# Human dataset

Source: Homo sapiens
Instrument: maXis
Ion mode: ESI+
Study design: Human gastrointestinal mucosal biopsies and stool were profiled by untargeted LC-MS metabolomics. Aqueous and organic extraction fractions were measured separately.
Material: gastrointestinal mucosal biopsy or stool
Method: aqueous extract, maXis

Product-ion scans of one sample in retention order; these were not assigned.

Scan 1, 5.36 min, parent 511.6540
strong (>30%): 102.0678 124.0813 133.0866 177.1131
medium (5-30%): 111.0722 117.0908 131.0700 134.0899 144.0780 146.0948 155.0993 166.0921 168.1071 175.0988 188.1031 219.1231 221.1404 305.1609 349.1875 393.2132 437.2411 481.2678

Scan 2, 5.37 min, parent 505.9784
strong (>30%): 102.0678 124.0805 133.0864 177.1128
medium (5-30%): 111.0733 131.0700 134.0892 146.0952 155.0994 168.1053 175.0981 221.1380
weak (<5%): 89.0626 219.1261

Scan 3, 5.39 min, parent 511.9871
strong (>30%): 102.0645 124.0835 133.0856 144.0764 177.1144
medium (5-30%): 115.0763 120.0853 131.0723 155.0959 174.0685 178.1199 195.0977 219.0994 221.1550 309.2001 319.1996 344.2002 367.6538 390.1786 393.2101 412.9852 481.2568

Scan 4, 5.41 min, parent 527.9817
strong (>30%): 102.0677 124.0809 133.0864 177.1130
medium (5-30%): 144.0764 146.0943 155.0989 166.0905 190.1198 199.1246 221.1389 305.1562 331.1787 349.1835 393.2110 437.2407 481.2659 525.2915
weak (<5%): 131.0709 159.1027 168.1073 526.2904

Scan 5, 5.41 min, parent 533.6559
strong (>30%): 102.0671 133.0862 177.1130
medium (5-30%): 124.0812 131.0689 134.0905 139.0521 144.0770 146.0945 152.0611 155.1002 159.1026 166.0906 174.0740 175.0971 188.1040 221.1407 393.2141 437.2362 525.2927
weak (<5%): 168.1064 391.1987

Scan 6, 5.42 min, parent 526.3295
strong (>30%): 102.0677 124.0810 133.0864 177.1135
medium (5-30%): 102.0866 111.0721 131.0677 134.0900 144.0783 146.0933 152.0570 155.0990 168.1042 199.0959 221.1404 287.1521 305.1599 347.1695 349.1826 393.2100 437.2392 481.2675

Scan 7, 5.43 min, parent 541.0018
strong (>30%): 102.0668 124.0803 133.0858 177.1122
medium (5-30%): 131.0691 134.0887 144.0768 146.0929 155.0991 166.0891 168.1069 175.0962 178.1161 188.1022 221.1383 305.1572 349.1832 393.2107 437.2354 481.2619 525.2894

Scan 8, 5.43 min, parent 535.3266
strong (>30%): 102.0668 124.0802 133.0854 177.1125
medium (5-30%): 111.0716 113.0585 131.0699 134.0894 146.0934 155.0985 221.1377
weak (<5%): 159.1027 175.0959 178.1156

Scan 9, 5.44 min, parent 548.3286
strong (>30%): 133.0854 144.0764 177.1116
medium (5-30%): 102.0671 124.0803 131.0684 134.0894 146.0945 152.0596 155.0994 166.0901 168.1075 174.0735 175.0953 188.1026 196.0869 210.1172 221.1382 349.1845 375.1989 393.2086 437.2342

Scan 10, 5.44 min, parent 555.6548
strong (>30%): 133.0856 144.0764 166.0896 177.1122
medium (5-30%): 102.0670 124.0787 138.0325 146.0928 152.0596 155.0977 174.0725 178.1154 188.1032 210.1176 218.0979 221.1381 232.1284 277.0958 331.1731 375.1973 437.2362 481.2628

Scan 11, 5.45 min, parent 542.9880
strong (>30%): 102.0676 124.0799 133.0853 177.1121
medium (5-30%): 115.0735 131.0687 134.0901 144.0767 146.0934 155.0986 166.0889 168.1065 175.0955 178.1172 188.1014 190.1215 221.1389 305.1570 349.1833 393.2101 437.2410 525.2914

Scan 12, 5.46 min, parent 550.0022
strong (>30%): 102.0676 133.0863 177.1128
medium (5-30%): 124.0812 134.0885 146.0940 155.0992 221.1398
weak (<5%): 115.0752 131.0702

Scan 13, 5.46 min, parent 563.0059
strong (>30%): 133.0862 144.0773 166.0903 177.1127
medium (5-30%): 102.0674 117.0900 124.0809 134.0899 146.0942 152.0593 155.0999 175.0950 178.1156 188.1033 210.1164 221.1393 232.1304 349.1840 393.2103 437.2389
weak (<5%): 196.0862 525.2911

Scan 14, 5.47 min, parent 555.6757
strong (>30%): 102.0672 133.0863 177.1132
medium (5-30%): 124.0815 134.0895 144.0767 146.0942 155.0985 166.0902 168.1074 178.1176 188.1033 221.1393 305.1573 393.2108 481.2650 523.2747
weak (<5%): 111.0723 117.0903 131.0702 349.1841 437.2402

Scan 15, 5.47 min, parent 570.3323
strong (>30%): 133.0862 144.0770 166.0903 177.1125 188.1035
medium (5-30%): 102.0675 124.0800 134.0894 138.0333 146.0940 155.0984 160.0471 174.0730 178.1172 196.0882 210.1154 221.1395 232.1302 393.2102 481.2650 525.2905

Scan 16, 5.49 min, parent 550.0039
strong (>30%): 102.0674 133.0860 177.1125
medium (5-30%): 111.0737 117.0903 124.0801 131.0688 134.0906 146.0933 155.0997 221.1384
weak (<5%): 120.0828 265.1620

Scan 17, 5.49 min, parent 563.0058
strong (>30%): 102.0677 124.0808 133.0864 177.1127
medium (5-30%): 131.0700 134.0897 146.0941 155.0993 168.1063 221.1382
weak (<5%): 117.0902

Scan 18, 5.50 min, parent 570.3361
strong (>30%): 102.0673 124.0808 133.0863 177.1126
medium (5-30%): 131.0700 144.0767 146.0942 155.0988 166.0905 199.1271 221.1386 349.1840 393.2129 437.2389 481.2661 525.2910
weak (<5%): 168.1077 175.0977 178.1168 190.1203 265.1662

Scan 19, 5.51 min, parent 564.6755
strong (>30%): 102.0665 124.0800 133.0849 177.1115
medium (5-30%): 113.0578 134.0889 146.0918 155.0981 168.1065 175.0959 221.1379
weak (<5%): 111.0721 115.0741 117.0921

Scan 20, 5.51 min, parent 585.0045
strong (>30%): 133.0851 144.0760 166.0890 177.1115
medium (5-30%): 102.0663 124.0787 134.0883 146.0921 155.0981 175.0942 178.1140 188.1018 199.0933 210.1151 221.1371 222.1387 265.1637 331.1712 349.1837 393.2091 437.2361 525.2869

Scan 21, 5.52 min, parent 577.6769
strong (>30%): 133.0850 177.1113
medium (5-30%): 102.0667 111.0717 124.0800 131.0676 134.0879 144.0753 146.0929 155.0980 166.0886 175.0956 188.1011 221.1375 265.1638
weak (<5%): 168.1059 178.1145

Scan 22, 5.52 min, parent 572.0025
strong (>30%): 102.0662 124.0788 133.0854 177.1110
medium (5-30%): 113.0573 117.0896 131.0714 134.0920 144.0773 146.0922 155.0997 166.0880 168.1053 219.1223 221.1369 349.1845 435.2215 437.2336 481.2603 525.2914 569.3211 570.3170

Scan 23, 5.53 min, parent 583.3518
strong (>30%): 102.0666 133.0851 177.1114
medium (5-30%): 124.0793 134.0875 144.0757 146.0925 155.0985 166.0885 168.1047 178.1148 188.1033 199.1234 221.1376
weak (<5%): 117.0901 131.0686 265.1628 349.1832 393.2065 481.2580 569.3098

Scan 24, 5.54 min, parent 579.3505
strong (>30%): 102.0667 124.0794 133.0848 177.1107
medium (5-30%): 111.0715 113.0591 117.0914 131.0686 134.0890 146.0925 155.0975 168.1051 221.1376
weak (<5%): 175.0959

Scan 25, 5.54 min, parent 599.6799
strong (>30%): 133.0852 144.0756 166.0893 177.1113
medium (5-30%): 102.0665 113.0580 124.0800 134.0886 146.0929 155.0978 174.0707 188.1017 199.0950 210.1147 221.1377 232.1268 254.1426 265.1610 331.1711 349.1866 393.2057

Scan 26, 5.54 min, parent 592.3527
strong (>30%): 133.0853 177.1112
medium (5-30%): 102.0665 111.0711 124.0798 131.0665 134.0880 137.0620 144.0763 146.0931 155.0977 166.0887 178.1142 188.1021 199.1233 221.1374 232.1279 265.1622 437.2349
weak (<5%): 168.1069 210.1145 393.2065

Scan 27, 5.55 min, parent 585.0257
strong (>30%): 102.0666 133.0854 177.1114
medium (5-30%): 124.0797 131.0703 134.0882 144.0761 146.0926 155.0979 166.0890 168.1046 175.0939 188.1040 221.1392 240.1123 287.1447 347.1655 349.1806 393.2090 437.2338 481.2608 525.2930

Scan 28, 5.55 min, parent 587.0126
strong (>30%): 102.0663 124.0790 133.0850 177.1113
medium (5-30%): 111.0718 113.0608 131.0690 134.0877 144.0747 146.0923 155.0988 166.0895 168.1056 178.1145 221.1386 349.1818 391.1876 437.2366 481.2579 525.2887 558.0190 569.3170

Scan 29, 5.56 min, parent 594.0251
strong (>30%): 102.0665 124.0796 133.0851 177.1109
medium (5-30%): 117.0914 131.0688 134.0878 144.0755 146.0931 155.0979 168.1064 175.0942 199.1237 221.1366
weak (<5%): 111.0713 178.1146

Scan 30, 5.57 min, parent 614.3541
strong (>30%): 133.0845 144.0759 166.0891 177.1111 188.1015
medium (5-30%): 102.0664 124.0798 131.0689 146.0925 155.0973 175.0948 196.0846 199.0912 210.1152 221.1366 232.1276 254.1384 265.1618 569.3140

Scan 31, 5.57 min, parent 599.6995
strong (>30%): 102.0666 124.0798 133.0848 177.1112
medium (5-30%): 117.0903 122.0623 131.0684 134.0891 144.0757 146.0929 155.0987 159.0970 166.0890 168.1056 188.1018 199.1238 221.1375 349.1794 393.2061 437.2301 481.2609 525.2836

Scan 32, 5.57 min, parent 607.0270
strong (>30%): 102.0654 133.0846 144.0757 177.1107
medium (5-30%): 117.0885 124.0796 131.0644 134.0878 137.0614 146.0928 155.0983 166.0891 168.1043 174.0740 175.0960 178.1133 188.1009 210.1159 217.0840 221.1375 232.1286 569.3043

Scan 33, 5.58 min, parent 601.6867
strong (>30%): 102.0658 133.0847 177.1107
medium (5-30%): 124.0800 134.0899 144.0764 146.0926 155.0980 166.0880 168.1044 175.0952 178.1133 188.1024 199.1233 221.1380 222.1404 261.1275 283.1730 375.1956 393.2057 437.2373 525.2823

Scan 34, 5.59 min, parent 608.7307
strong (>30%): 102.0715 133.0914 177.1200
medium (5-30%): 111.0778 124.0860 131.0755 134.0955 146.1004 155.1051 221.1473
weak (<5%): 166.0979 168.1138 175.1044 265.1768

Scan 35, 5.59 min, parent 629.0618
strong (>30%): 133.0920 144.0839 166.0978 177.1204 188.1110 221.1473
medium (5-30%): 102.0714 122.0686 131.0753 146.0994 155.1074 175.1030 199.1037 210.1252 232.1388 254.1534 287.1564 393.2253 419.2467 481.2839

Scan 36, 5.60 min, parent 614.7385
strong (>30%): 102.0716 124.0851 133.0916 144.0828 177.1201
medium (5-30%): 117.0956 131.0764 134.0945 146.0985 155.1051 166.0972 168.1149 175.1044 178.1232 188.1117 190.1277 219.1304 221.1482 283.1867 375.2141 437.2551 481.2807

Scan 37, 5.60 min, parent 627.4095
strong (>30%): 133.0913 144.0826 166.0968 177.1195 188.1115
medium (5-30%): 102.0719 124.0871 134.0953 146.0996 155.1053 210.1241 221.1493 232.1389 305.1700 331.1905 349.1984 419.2440 481.2819 569.3344 613.3686 624.0646 625.0706

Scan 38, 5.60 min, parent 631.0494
strong (>30%): 133.0914 144.0827 166.0973 177.1200 631.0487
medium (5-30%): 102.0722 124.0853 129.1079 134.0952 146.1005 155.1054 188.1111 204.0830 210.1249 221.1484 232.1379 393.2318 437.2569 613.3652 628.7056 629.0433 629.3738

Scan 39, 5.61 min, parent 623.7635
strong (>30%): 622.0835
medium (5-30%): 133.0968 540.0519

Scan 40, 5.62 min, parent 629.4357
strong (>30%): 102.0754 133.0966 144.0887 177.1260
medium (5-30%): 117.1000 124.0913 131.0809 134.1011 146.1048 155.1110 166.1045 168.1202 175.1107 178.1299 188.1188 199.1424 210.1350 221.1579 265.1871 349.2128 437.2737 481.3023

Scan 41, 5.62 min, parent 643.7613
strong (>30%): 133.0969 144.0885 166.1035 177.1265 188.1176 221.1568
medium (5-30%): 102.0757 124.0904 146.1067 174.0873 178.1304 182.0732 199.1113 210.1329 232.1510 254.1623 276.1782 375.2314 437.2724

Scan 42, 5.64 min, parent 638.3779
strong (>30%): 133.0838 177.1100
medium (5-30%): 102.0660 111.0716 117.0887 124.0789 131.0673 144.0742 146.0916 155.0975 166.0854 178.1115 199.1250 210.1140 221.1358
weak (<5%): 134.0867 159.0990 168.1034 188.1001

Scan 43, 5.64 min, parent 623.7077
strong (>30%): 622.0254
medium (5-30%): 540.0021
weak (<5%): 477.9847

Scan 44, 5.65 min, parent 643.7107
strong (>30%): 124.0788 133.0842 177.1106
medium (5-30%): 102.0654 131.0696 134.0878 144.0749 146.0931 155.0956 166.0871 168.1056 188.0999 221.1358 232.1259 265.1608 287.1412 305.1543 349.1822 393.2023 525.2859 602.0172 613.3268

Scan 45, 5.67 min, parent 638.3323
strong (>30%): 102.0570 124.0690 133.0739 177.0973
medium (5-30%): 113.0501 117.0808 120.0703 129.0898 131.0612 134.0765 136.0655 146.0778 166.0701 168.0904 178.1005 181.0919 185.0771 199.1095 207.0928 214.1444 221.1160 253.0985

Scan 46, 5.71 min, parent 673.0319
strong (>30%): 124.0742 133.0795 144.0720 177.1033
medium (5-30%): 102.0605 117.0877 131.0669 134.0843 146.0882 155.0927 159.0901 166.0817 168.1001 175.0886 178.1057 188.0956 210.1046 221.1290 349.1727 437.2135 481.2459 609.1938

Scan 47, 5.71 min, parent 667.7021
strong (>30%): 102.0622 133.0789 177.1039 622.0018
medium (5-30%): 110.0828 111.0685 117.0868 120.0769 124.0748 136.0556 146.0867 155.0926 159.0904 168.0996 178.1104 199.1220 221.1285 327.1812 475.9650 539.9789 623.0024 624.0050

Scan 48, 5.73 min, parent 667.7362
strong (>30%): 622.0253
medium (5-30%): 102.0666 111.0718 124.0803 129.1024 131.0744 133.0839 144.0709 177.1098 221.1340 239.1459 302.1430 328.1250 540.0042 549.8303 569.3102 623.0324
weak (<5%): 129.0702 168.1043 183.1108 514.2288 582.3078

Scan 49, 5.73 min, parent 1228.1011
strong (>30%): 129.1008 136.0737 156.0757 313.1520 352.1482 356.1345 357.1391 370.1527 380.1453 435.2273 523.2015 912.4184 917.9485 918.4409
medium (5-30%): 126.0541 171.1138 254.1618 287.1313 298.1807 324.1548 381.1841 918.9573

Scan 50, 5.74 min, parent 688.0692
strong (>30%): 124.0795 133.0845 166.0926 177.1124 221.1362
medium (5-30%): 102.0668 110.0701 129.1004 136.0731 144.0756 146.0926 159.0954 168.1062 173.1273 176.1020 188.1040 227.0621 296.1975 393.2028 437.2311 540.0019 602.0193

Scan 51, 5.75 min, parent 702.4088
strong (>30%): 120.0800 133.0857 144.0748 166.0870 177.1126 188.1015 221.1368
medium (5-30%): 102.0668 124.0791 129.1005 134.0886 136.0756 146.0937 155.0973 178.1108 186.1208 195.0745 210.1138 223.1513 374.2075 472.2813 622.0296

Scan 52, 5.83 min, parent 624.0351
strong (>30%): 622.0290
medium (5-30%): 540.0056
weak (<5%): 477.9878 558.0153

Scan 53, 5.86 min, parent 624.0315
strong (>30%): 622.0287
medium (5-30%): 477.9878 540.0052
weak (<5%): 558.0150

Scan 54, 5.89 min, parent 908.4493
strong (>30%): 129.1015 183.0755 201.0861 330.1283 413.1667 484.2029
medium (5-30%): 133.0570 136.0731 143.0817 143.1164 155.0816 171.1104 173.0913 184.0771 185.1263 199.1072 213.0839 258.1064 272.1261 284.1199 343.1618 431.1773

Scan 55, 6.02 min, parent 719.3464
strong (>30%): 110.0699 120.0797 129.1017 130.0629 159.0912 166.0859 201.1203 217.0959 253.1167
medium (5-30%): 102.0522 132.0822 136.0750 170.0564 175.0865 205.0976 209.0984 209.1379 249.1558 270.1212 337.1931 385.2895 436.2287

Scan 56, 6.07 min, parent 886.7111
strong (>30%): 110.0702 120.0788 129.1015 131.0644 136.0763 159.0902 171.1141 183.1503 199.1404 199.1798 200.1799 226.1203 227.1745 256.1477 326.2429 327.2463 397.2095
medium (5-30%): 129.0650 217.1017 461.3047 476.2664 632.3842

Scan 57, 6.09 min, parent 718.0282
strong (>30%): 120.0792 129.1022 136.0771 159.0908
medium (5-30%): 104.0523 110.0699 148.0607 155.0813 167.0813 171.0744 173.0917 197.1272 200.1358 201.1230 226.1212 231.1178 233.1641 261.1451 263.0992 278.1104 313.1152 410.1689

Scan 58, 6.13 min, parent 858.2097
strong (>30%): 120.0801 129.1005 136.0747 280.1389
medium (5-30%): 104.0512 110.0702 159.0841 166.0851 169.0965 185.0904 212.1023 216.0961 226.1185 238.1139 245.1282 253.0906 292.0762 305.0991 329.1466 393.2211 394.2208 593.3246

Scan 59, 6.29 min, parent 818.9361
strong (>30%): 120.0794 129.1022 136.0766 159.0891 212.1039
medium (5-30%): 121.0828 126.0507 131.0686 169.0984 183.1492 184.0723 193.1341 199.1074 201.1227 217.0776 220.1042 226.1258 258.1509 270.1081 280.1363 313.1465 385.2036

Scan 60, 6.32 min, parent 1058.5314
strong (>30%): 129.1004 233.1636
medium (5-30%): 120.0794 129.0641 136.0753 138.0535 159.0886 187.0715 187.1061 201.1145 203.0857 215.1012 225.0997 228.1306 228.1642 244.1330 261.1616 302.1144 330.1698 411.1905 426.1599 525.2712

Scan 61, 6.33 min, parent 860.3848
strong (>30%): 110.0703 120.0793 129.1015 136.0742
medium (5-30%): 130.0624 146.0620 155.0791 157.0949 157.1289 166.0846 167.0835 173.0913 183.1492 197.1284 201.1252 230.1116 231.0991 276.1679 293.0748 303.0960 408.1105 465.1262

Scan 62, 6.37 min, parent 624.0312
strong (>30%): 622.0295
medium (5-30%): 477.9878 540.0051
weak (<5%): 475.9926 558.0156

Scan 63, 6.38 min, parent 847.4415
strong (>30%): 120.0788 129.1021 136.0734 172.1139 199.0718 217.1353
medium (5-30%): 102.0530 104.0513 159.0904 167.1142 187.1089 207.1167 212.1038 215.1020 215.1363 240.1322 243.1381 244.0948 245.1277 285.1508 334.0677 344.1547
